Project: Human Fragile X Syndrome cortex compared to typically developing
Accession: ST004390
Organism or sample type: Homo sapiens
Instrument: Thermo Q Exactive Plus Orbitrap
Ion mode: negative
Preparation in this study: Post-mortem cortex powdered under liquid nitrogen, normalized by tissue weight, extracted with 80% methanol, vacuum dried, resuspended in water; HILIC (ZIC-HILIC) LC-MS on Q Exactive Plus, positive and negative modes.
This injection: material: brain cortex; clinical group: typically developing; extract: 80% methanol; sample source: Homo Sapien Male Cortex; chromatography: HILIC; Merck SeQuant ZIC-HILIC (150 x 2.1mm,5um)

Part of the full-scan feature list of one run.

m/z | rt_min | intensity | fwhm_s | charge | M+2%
106.040 | 15.42 | 1.5e6 | 13 | - | -
112.050 | 15.42 | 4.3e5 | 6 | - | -
89.023 | 15.47 | 3.1e6 | 13 | - | -
102.055 | 15.47 | 5.3e5 | 39 | - | -
106.040 | 15.59 | 1.9e6 | 7 | 1 | -
107.035 | 15.59 | 8.2e5 | 10 | - | -
109.040 | 15.59 | 5.1e5 | 26 | - | -
132.056 | 15.59 | 4.8e5 | 7 | 1 | -
89.023 | 15.83 | 3.1e6 | 10 | - | -
112.050 | 15.88 | 6.4e5 | 18 | - | -
130.086 | 15.88 | 6.3e5 | 35 | - | -
112.050 | 16.03 | 5.0e5 | 7 | - | -
106.040 | 16.05 | 8.8e5 | 15 | - | -
89.023 | 16.10 | 2.9e6 | 15 | - | -
132.867 | 16.13 | 3.6e6 | 6 | - | -
134.864 | 16.13 | 3.6e6 | 6 | - | -
124.006 | 16.13 | 7.9e5 | 6 | - | -
174.040 | 16.13 | 7.9e5 | 6 | - | -
123.901 | 16.13 | 4.7e5 | 6 | - | -
76.969 | 16.22 | 7.0e5 | 9 | - | -
89.023 | 16.25 | 3.4e6 | 18 | - | -
130.086 | 16.25 | 5.7e5 | 7 | - | -
112.050 | 16.27 | 5.5e5 | 9 | - | -
116.927 | 16.30 | 2.5e6 | 48 | - | -
112.050 | 16.34 | 4.0e5 | 4 | - | -
76.969 | 16.39 | 6.8e5 | 7 | - | -
